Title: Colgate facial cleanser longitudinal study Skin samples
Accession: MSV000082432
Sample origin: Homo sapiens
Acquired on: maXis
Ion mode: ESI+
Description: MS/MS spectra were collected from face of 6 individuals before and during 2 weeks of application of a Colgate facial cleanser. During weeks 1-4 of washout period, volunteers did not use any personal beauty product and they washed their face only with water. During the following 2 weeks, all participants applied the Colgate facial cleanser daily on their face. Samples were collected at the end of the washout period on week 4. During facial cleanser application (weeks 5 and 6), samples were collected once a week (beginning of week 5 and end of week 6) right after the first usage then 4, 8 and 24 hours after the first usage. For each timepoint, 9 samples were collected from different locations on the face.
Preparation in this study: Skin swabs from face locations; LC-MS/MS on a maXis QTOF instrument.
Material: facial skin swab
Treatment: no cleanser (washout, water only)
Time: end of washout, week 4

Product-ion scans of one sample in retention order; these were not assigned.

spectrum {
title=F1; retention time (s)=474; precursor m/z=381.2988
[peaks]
(345.1846, 69)
(307.1302, 79)
(280.3087, 87)
(252.0786, 61)
(230.1011, 77)
(180.1070, 73)
(179.1006, 83)
(125.0582, 100)
(109.1020, 59)
(97.0970, 72)
}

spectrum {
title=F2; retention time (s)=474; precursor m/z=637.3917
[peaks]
(635.4418, 100)
(635.3774, 53)
(634.4316, 68)
(612.4129, 48)
(593.3934, 47)
(363.1800, 49)
(343.2060, 49)
(312.1989, 44)
(268.2286, 38)
(219.0892, 40)
}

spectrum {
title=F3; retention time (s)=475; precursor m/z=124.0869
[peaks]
(124.0829, 100)
(123.9610, 7)
(123.1082, 4)
(123.0823, 10)
(122.9652, 7)
}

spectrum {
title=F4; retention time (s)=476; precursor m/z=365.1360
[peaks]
(365.1396, 100)
(363.1667, 8)
(361.2114, 10)
(306.1648, 7)
(303.2135, 9)
(243.1096, 6)
(229.1991, 7)
(149.0269, 10)
(109.1013, 7)
(99.1195, 7)
}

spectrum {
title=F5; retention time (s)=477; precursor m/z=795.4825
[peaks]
(793.5248, 100)
(441.2645, 89)
(419.3251, 70)
(395.2348, 68)
(366.1590, 72)
(349.2676, 76)
(338.1068, 80)
(189.0959, 77)
(185.0798, 68)
(95.0481, 81)
}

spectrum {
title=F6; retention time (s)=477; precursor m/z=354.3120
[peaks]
(339.3018, 32)
(332.3143, 60)
(331.3049, 100)
(313.3008, 49)
(291.2691, 37)
(230.1395, 55)
(207.2202, 43)
(195.0947, 31)
(193.0890, 32)
(97.0984, 30)
}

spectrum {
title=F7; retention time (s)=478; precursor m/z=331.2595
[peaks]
(331.2586, 100)
(329.2158, 12)
(329.1734, 16)
(313.2907, 10)
(213.1335, 11)
(205.1827, 10)
(181.1703, 14)
(155.0655, 15)
(123.0392, 11)
(107.0730, 11)
}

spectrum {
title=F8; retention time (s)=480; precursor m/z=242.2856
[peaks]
(223.1965, 80)
(215.1972, 49)
(210.1910, 94)
(191.0812, 28)
(179.1734, 74)
(165.0854, 100)
(123.0426, 80)
(109.1004, 72)
(97.1028, 69)
}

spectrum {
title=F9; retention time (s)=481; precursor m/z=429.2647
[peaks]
(427.3875, 73)
(427.3310, 45)
(427.2926, 100)
(289.1985, 48)
(235.2124, 50)
(231.9678, 66)
(185.1150, 53)
(155.0231, 38)
(153.0927, 70)
(111.1185, 48)
}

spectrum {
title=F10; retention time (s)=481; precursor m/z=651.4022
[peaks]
(649.4856, 60)
(649.4405, 38)
(523.3727, 41)
(505.3460, 45)
(437.2951, 37)
(323.2924, 35)
(237.1153, 45)
(233.1762, 43)
(175.1419, 54)
(145.1212, 100)
}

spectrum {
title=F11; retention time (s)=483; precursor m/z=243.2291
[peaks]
(243.2288, 100)
(226.1839, 2)
(210.1951, 2)
(153.1286, 2)
(123.0811, 3)
(117.0849, 2)
(115.0779, 2)
(109.0957, 2)
(103.0661, 2)
(95.0882, 2)
}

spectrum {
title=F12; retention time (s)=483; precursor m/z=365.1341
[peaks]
(363.2898, 100)
(363.2213, 14)
(325.1969, 17)
(319.2142, 17)
(317.2152, 12)
(266.2794, 21)
(239.2370, 13)
(235.0492, 26)
(173.1279, 11)
(165.0946, 16)
}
